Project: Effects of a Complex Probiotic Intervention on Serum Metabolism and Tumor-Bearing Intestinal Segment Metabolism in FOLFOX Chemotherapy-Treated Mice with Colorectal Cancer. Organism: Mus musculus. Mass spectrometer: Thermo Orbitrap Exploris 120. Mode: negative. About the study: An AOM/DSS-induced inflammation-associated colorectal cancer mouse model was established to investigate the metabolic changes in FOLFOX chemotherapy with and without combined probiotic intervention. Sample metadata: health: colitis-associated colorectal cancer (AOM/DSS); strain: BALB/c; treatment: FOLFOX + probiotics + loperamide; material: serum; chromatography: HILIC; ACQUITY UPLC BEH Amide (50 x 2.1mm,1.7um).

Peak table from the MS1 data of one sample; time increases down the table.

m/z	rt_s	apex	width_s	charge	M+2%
604.330	75	1.3e5	8	-	-
550.661	75	1.3e5	11	-	-
875.667	75	1.2e5	16	-	-
331.478	75	1.2e5	11	-	-
731.332	75	1.1e5	10	-	-
407.988	75	1.1e5	13	-	-
357.980	75	1.1e5	3	-	-
250.975	75	1.0e5	7	-	-
846.679	75	1.0e5	5	-	-
836.673	75	6.0e5	30	1	-
193.978	75	5.5e5	31	-	-
694.665	75	4.7e5	29	1	77
693.999	75	4.7e5	29	1	-
873.339	75	4.1e5	29	-	-
144.969	75	4.0e5	30	-	-
148.028	75	3.9e5	6	-	-
1051.014	75	3.8e5	30	3	-
872.674	75	3.5e5	19	1	-
874.004	75	3.4e5	29	-	-
875.335	75	2.5e5	29	-	-
640.996	75	2.5e5	7	-	-
551.992	75	2.4e5	8	-	-
329.482	75	2.3e5	13	-	-
659.995	75	2.2e5	27	-	-
925.676	75	2.0e5	7	-	-
676.997	75	2.0e5	29	-	-
1015.011	75	2.0e5	29	-	-
553.989	75	1.9e5	13	-	-
354.985	75	1.6e5	22	-	-
464.985	75	1.6e5	15	-	-
1047.353	75	1.5e5	4	-	-
642.993	75	1.4e5	27	-	-
157.061	75	1.4e5	27	-	-
150.025	75	1.3e5	4	-	-
1049.684	75	1.2e5	5	-	-
1025.017	75	1.2e5	11	-	-
624.661	75	1.1e5	7	-	-
948.248	75	1.0e5	6	2	-
837.337	76	7.7e5	31	1	-
785.001	76	4.7e5	30	-	-
802.002	76	2.7e5	29	-	-
134.865	76	2.7e5	48	-	-
125.946	76	2.5e5	29	-	-
552.658	76	2.4e5	18	-	-
641.662	76	2.2e5	9	-	-
786.331	76	2.1e5	6	-	-
981.007	76	2.1e5	28	-	-
326.087	76	1.9e5	5	-	-
1052.344	76	1.9e5	31	-	-
819.670	76	1.9e5	25	-	-
1144.268	76	1.7e5	25	-	-
623.994	76	1.7e5	16	-	-
588.659	76	1.6e5	17	-	-
460.991	76	1.6e5	12	-	-
640.330	76	1.6e5	30	-	-
463.987	76	1.5e5	9	-	-
730.666	76	1.4e5	20	-	-
589.325	76	1.3e5	7	-	-
929.672	76	1.0e5	7	3	-
768.664	76	9.9e4	7	-	-
838.003	77	1.1e6	30	-	-
836.006	77	7.9e5	30	-	-
1016.011	77	5.2e5	31	-	-
1018.008	77	3.6e5	30	1	-
945.341	77	2.8e5	13	-	-
926.342	77	2.7e5	27	-	-
785.666	77	2.6e5	28	-	-
659.329	77	2.1e5	19	-	-
500.321	77	2.1e5	19	-	-
409.985	77	1.8e5	15	-	-
1053.675	77	1.8e5	28	3	-
781.671	77	1.7e5	29	-	-
870.010	77	1.4e5	6	-	-
692.002	77	1.3e5	12	-	-
941.013	77	1.3e5	3	-	-
621.997	77	1.0e5	10	-	-
1157.020	77	1.0e5	6	-	-
518.654	77	1.0e5	5	-	-
499.655	77	2.7e5	21	-	-
927.008	77	2.7e5	29	-	-
834.009	77	2.6e5	7	1	-
977.348	77	2.3e5	29	-	-
496.992	77	2.2e5	8	-	-
515.991	77	2.1e5	17	-	-
328.483	77	2.1e5	23	-	-
766.002	77	1.9e5	8	-	-
553.323	77	1.8e5	25	-	-
676.332	77	1.7e5	29	-	-
1053.509	77	1.3e5	19	-	-
840.330	77	1.3e5	16	-	-
427.652	77	1.1e5	9	-	-
818.339	77	1.1e5	11	-	-
587.328	77	1.1e5	13	-	-
980.010	78	5.2e5	30	-	-
693.333	78	3.5e5	29	-	-
606.327	78	1.9e5	21	-	-
157.027	78	1.8e5	5	-	-
976.681	78	1.5e5	27	-	-
892.005	78	1.5e5	7	-	-
622.663	78	1.4e5	18	-	-
1015.678	78	1.3e5	29	-	-
657.998	78	1.3e5	17	-	-
661.327	78	1.3e5	10	-	-
838.253	78	1.2e5	5	-	-
1092.760	78	1.1e5	11	-	-
821.002	78	1.0e5	5	-	-
732.996	78	9.1e4	9	-	-
1036.009	78	8.4e4	5	-	-
783.003	79	3.8e5	31	-	-
1063.268	79	1.2e5	15	-	-
873.004	79	1.1e5	7	-	-
837.505	79	4.2e5	28	-	-
802.668	79	2.4e5	29	-	-
292.070	79	2.3e5	6	-	-
293.054	79	1.4e5	5	-	-
125.994	79	1.3e5	15	-	-
1013.009	79	1.2e5	13	-	-
1077.764	79	9.2e4	7	-	-
931.757	80	3.1e5	28	-	-
766.667	80	2.0e5	29	-	-
820.336	80	1.3e5	28	-	-
920.502	81	1.2e5	5	-	-
1025.509	81	1.1e5	9	-	-
942.261	81	1.0e5	11	-	-
947.504	81	3.2e5	29	-	-
1048.684	81	2.7e5	29	1	-
1158.018	81	2.2e5	29	-	-
189.066	81	1.9e5	4	-	-
891.007	81	1.8e5	29	2	-
261.087	81	1.6e5	3	-	-
782.505	81	1.2e5	11	-	-
770.752	81	1.1e5	4	-	-
729.334	81	9.6e4	4	-	-
136.863	81	9.5e4	23	-	-
1053.343	82	5.5e5	30	-	-
216.017	82	3.1e5	11	-	-
944.258	82	2.7e5	29	-	-
1171.769	82	2.1e5	28	-	-
1031.016	82	2.1e5	29	-	-
215.020	82	1.9e5	14	-	-
837.259	82	1.5e5	20	-	-
1143.767	82	1.4e5	23	-	-
804.665	82	1.2e5	11	-	-
837.004	83	5.6e5	31	-	-
839.001	83	5.1e5	30	-	-
838.747	83	1.4e5	19	-	-
906.254	83	1.2e5	14	-	-
1010.012	83	1.2e5	11	-	-
908.004	83	1.1e5	6	-	-
123.949	83	2.4e5	21	-	-
1024.016	83	1.2e5	5	-	-
1049.516	83	9.8e4	5	-	-
79.957	83	8.3e4	4	-	-
229.047	84	1.2e6	10	1	-
730.000	84	2.7e5	29	-	-
929.262	84	1.9e5	28	-	-
931.007	84	1.6e5	27	-	-
877.756	84	1.1e5	7	-	-
1160.514	84	1.1e5	16	-	-
893.003	84	1.1e5	9	-	-
1078.760	84	1.0e5	4	-	-
657.332	84	8.1e4	5	-	-
1033.014	85	3.4e5	30	-	-
1031.682	85	2.5e5	29	-	-
163.039	85	2.3e5	16	-	-
1016.343	85	1.8e5	29	-	-
905.754	85	1.7e5	27	-	-
1076.017	85	1.6e5	21	-	-
941.014	85	1.3e5	14	-	-
1156.021	85	1.3e5	13	-	-
963.007	85	8.8e4	6	-	-
978.013	85	3.4e5	29	-	-
730.999	85	2.4e5	28	-	-
1172.268	85	2.1e5	20	-	-
942.012	86	4.1e5	29	-	-
1053.010	86	3.5e5	30	-	-
1035.676	86	2.4e5	30	-	-
500.986	86	1.4e5	7	-	-
949.000	86	1.3e5	15	-	-
1130.520	86	1.2e5	6	-	-
1014.259	86	1.1e5	5	-	-
836.505	87	3.5e5	29	-	-
1011.760	87	2.4e5	27	-	-
1080.011	87	2.2e5	26	-	-
1170.770	87	2.0e5	28	-	-
835.507	87	1.9e5	27	-	-
928.760	87	1.4e5	14	-	-
313.237	87	1.2e5	5	-	-
1157.520	87	1.6e5	26	-	-
1185.019	87	1.5e5	25	-	-
260.043	87	1.4e5	5	-	-
1024.513	87	1.2e5	7	2	-
1184.021	87	1.1e5	7	-	-
943.510	88	6.9e5	30	-	-
231.045	88	4.2e5	10	-	-
1105.015	88	3.2e5	28	2	-
930.260	88	2.6e5	29	-	-
809.535	88	1.1e5	8	-	-
1161.014	88	1.1e5	17	-	-
1133.015	88	9.5e4	10	-	-
1012.510	88	8.4e4	4	-	-
1050.015	89	6.4e5	30	-	-
1035.010	89	3.0e5	29	-	-
287.089	89	2.4e5	7	-	-
126.987	89	2.4e5	24	-	-
784.501	89	2.3e5	24	1	-
1171.269	89	2.2e5	27	-	-
947.253	89	2.1e5	27	-	-
903.758	89	1.8e5	28	2	-
1066.760	89	1.8e5	21	2	-
1173.267	89	1.7e5	27	-	-
496.295	89	1.4e5	7	-	-
902.759	89	1.3e5	19	-	-
1052.012	89	8.3e5	30	-	-
1014.013	89	4.5e5	29	-	-
837.565	89	4.1e5	11	1	-
946.255	89	2.5e5	25	2	-
1103.018	89	2.2e5	29	-	-
1185.519	89	2.0e5	18	-	-
1076.517	89	1.9e5	27	2	-
729.501	89	1.9e5	28	-	-
1064.763	89	1.8e5	28	-	-
551.327	89	1.6e5	28	-	-
1017.674	89	1.5e5	29	-	-
1090.766	89	1.3e5	16	-	-
839.581	90	1.5e6	13	1	-
980.676	90	5.3e5	29	-	-
979.344	90	5.2e5	30	-	-
1014.681	90	4.9e5	29	-	-
1049.350	90	4.1e5	30	-	-
1079.013	90	2.7e5	28	-	-
917.009	90	2.7e5	28	1	-
892.504	90	2.4e5	21	-	-
731.498	90	2.2e5	28	-	-
946.672	90	1.8e5	15	3	-
836.339	90	1.5e5	21	-	-
692.002	90	1.4e5	6	-	-
675.665	90	1.2e5	16	-	-
108.919	90	1.2e5	29	-	-
1172.518	90	1.0e5	13	-	-
1089.769	90	1.0e5	5	-	-
215.001	90	9.8e4	3	-	-
237.095	90	8.2e4	7	-	-
945.008	91	9.8e5	29	-	-
1033.679	91	3.5e5	29	-	-
1012.259	91	2.4e5	29	-	-
867.610	91	2.3e5	11	1	-
730.500	91	2.2e5	29	-	-
1009.762	91	1.9e5	27	2	-
201.053	91	1.2e5	5	-	-
982.336	91	1.2e5	3	-	-
781.006	91	1.1e5	13	-	-
873.007	91	1.0e5	5	-	-
838.503	91	3.9e5	29	-	-
930.759	91	3.1e5	27	2	-
927.673	91	2.8e5	29	-	-
932.257	91	2.8e5	29	-	-
1104.016	91	2.3e5	17	2	-
919.504	91	2.0e5	30	2	-
1106.514	91	1.8e5	14	2	-
301.042	91	1.5e5	15	-	-
1187.017	91	1.5e5	16	-	-
1147.263	91	1.2e5	11	-	-
1079.759	91	1.0e5	7	-	-
158.033	92	1.2e6	5	-	-
140.010	92	8.8e5	5	-	-
1015.346	92	5.6e5	30	-	-
982.007	92	4.0e5	29	1	-
944.757	92	3.0e5	29	-	-
1005.686	92	2.6e5	4	1	-
941.513	92	2.2e5	29	-	-
1050.347	92	2.0e5	13	3	-
980.342	92	1.9e5	30	-	-
915.512	92	1.8e5	24	-	-
1063.764	92	1.6e5	26	-	-
932.506	92	1.4e5	9	-	-
944.009	93	9.6e5	30	2	-
1052.678	93	5.8e5	30	-	-
978.679	93	4.4e5	29	-	-
1078.014	93	3.4e5	25	-	-
197.021	93	2.9e5	30	-	-
800.005	93	2.4e5	24	-	-
903.259	93	2.4e5	17	-	-
803.999	93	1.7e5	27	-	-
838.253	93	1.6e5	15	-	-
220.031	93	1.6e5	5	-	-
782.005	93	1.5e5	17	-	-
890.009	93	1.5e5	26	-	-
728.003	93	1.3e5	21	-	-
1034.011	93	1.3e5	22	-	-
1157.019	93	1.2e5	10	-	-
1009.266	93	1.2e5	20	-	-
946.006	93	9.2e5	29	2	-
1016.677	93	5.4e5	29	-	-
916.509	93	2.5e5	19	-	-
1065.761	93	2.1e5	25	-	-
892.005	93	1.8e5	20	-	-
1049.515	93	1.6e5	11	-	-
1081.010	93	1.4e5	25	-	-
1169.771	93	1.4e5	16	-	-
1065.514	93	1.1e5	6	-	-
624.659	93	1.1e5	7	-	-
1032.347	94	2.8e5	29	-	-
943.344	94	2.6e5	29	-	-
933.256	94	2.5e5	14	-	-
1048.018	94	2.2e5	29	-	-
1051.512	94	2.0e5	29	-	-
861.659	94	1.8e5	10	1	-
924.345	94	1.5e5	7	-	-
1091.764	94	1.4e5	25	-	-
1018.339	94	1.4e5	26	3	-
1024.510	94	1.3e5	9	-	-
657.997	94	1.3e5	9	-	-
1131.016	94	1.2e5	10	2	-
918.255	94	1.1e5	6	-	-
873.663	94	1.0e5	9	-	-
943.011	95	6.5e5	29	-	-
1013.348	95	3.5e5	29	-	-
945.256	95	2.9e5	29	2	-
1158.517	95	2.2e5	24	-	-
1013.260	95	1.9e5	27	2	-
1173.766	95	1.6e5	27	-	-
869.622	95	1.5e5	11	-	-
1030.350	95	1.1e5	5	-	-
362.204	95	9.1e4	3	-	-
305.053	95	4.3e5	6	-	-
1034.345	95	3.3e5	29	-	-
1078.514	95	2.6e5	29	1	-
929.760	95	2.5e5	29	-	-
890.507	95	1.7e5	27	-	-
1066.262	95	1.6e5	23	1	-
1078.264	95	1.4e5	7	-	-
797.646	96	3.2e5	10	1	-
983.339	96	2.6e5	29	-	-
731.997	96	2.5e5	29	2	-
167.033	96	2.4e5	5	-	-
1037.008	96	2.0e5	28	-	-
819.003	96	2.0e5	19	-	-
942.760	96	2.0e5	27	-	-
1049.017	96	1.9e5	30	-	-
1103.518	96	1.8e5	28	-	-
1143.269	96	1.3e5	5	-	-
307.050	96	1.2e5	3	-	-
919.560	96	1.0e5	4	-	-
827.582	96	9.3e4	5	-	-
259.021	96	8.4e4	6	-	-
945.507	97	8.5e5	29	-	-
94.183	97	5.2e5	7	-	-
917.507	97	3.1e5	14	-	-
932.755	97	2.7e5	24	-	-
1055.006	97	1.9e5	29	-	-
1050.516	97	1.9e5	29	-	-
1170.271	97	1.6e5	25	-	-
902.758	97	1.3e5	7	-	-
1117.271	97	1.2e5	9	-	-
94.405	97	1.2e5	5	-	-
606.992	97	9.6e4	7	-	-
87.972	97	4.7e5	31	-	-
981.342	97	4.6e5	31	-	-
89.969	97	3.6e5	31	-	-
1064.266	97	1.9e5	26	1	-
916.010	97	1.8e5	27	-	-
903.588	97	1.8e5	11	1	-
551.992	97	1.6e5	7	-	-
889.508	97	1.5e5	3	-	-
795.637	97	1.5e5	5	-	-
920.503	97	1.4e5	5	-	-
893.002	97	1.3e5	5	-	-
94.070	97	1.0e5	5	-	-
869.672	97	1.0e5	3	-	-
588.659	97	9.0e4	5	-	-
905.256	98	2.1e5	27	1	-
942.678	98	2.1e5	13	-	-
1012.014	98	2.0e5	29	-	-
836.750	98	1.4e5	19	-	-
771.249	98	1.3e5	5	-	-
739.551	99	1.5e6	6	1	-
783.503	99	2.1e5	28	-	-
1144.767	99	1.9e5	26	-	-
1052.513	99	1.8e5	21	-	-
1080.510	99	1.7e5	28	-	-
1063.268	99	1.4e5	10	-	-
1159.017	99	1.9e5	27	2	-
979.677	99	1.7e5	11	-	-
765.335	99	1.4e5	3	-	-
106.922	99	1.2e5	27	-	-
1037.672	99	1.1e5	5	-	-
129.038	99	1.1e5	5	-	-
942.511	100	4.8e5	29	-	-
918.506	100	3.1e5	21	-	-
105.019	100	2.0e5	18	-	-
222.026	101	6.9e5	2	-	-
943.759	101	3.3e5	29	-	-
1172.766	101	2.4e5	14	-	-
1106.014	101	2.2e5	29	-	-
319.239	101	1.9e5	20	-	-
128.035	101	1.8e6	15	-	-
273.170	101	1.3e6	3	-	-
221.029	101	9.8e5	4	-	-
81.947	101	5.7e5	5	-	-
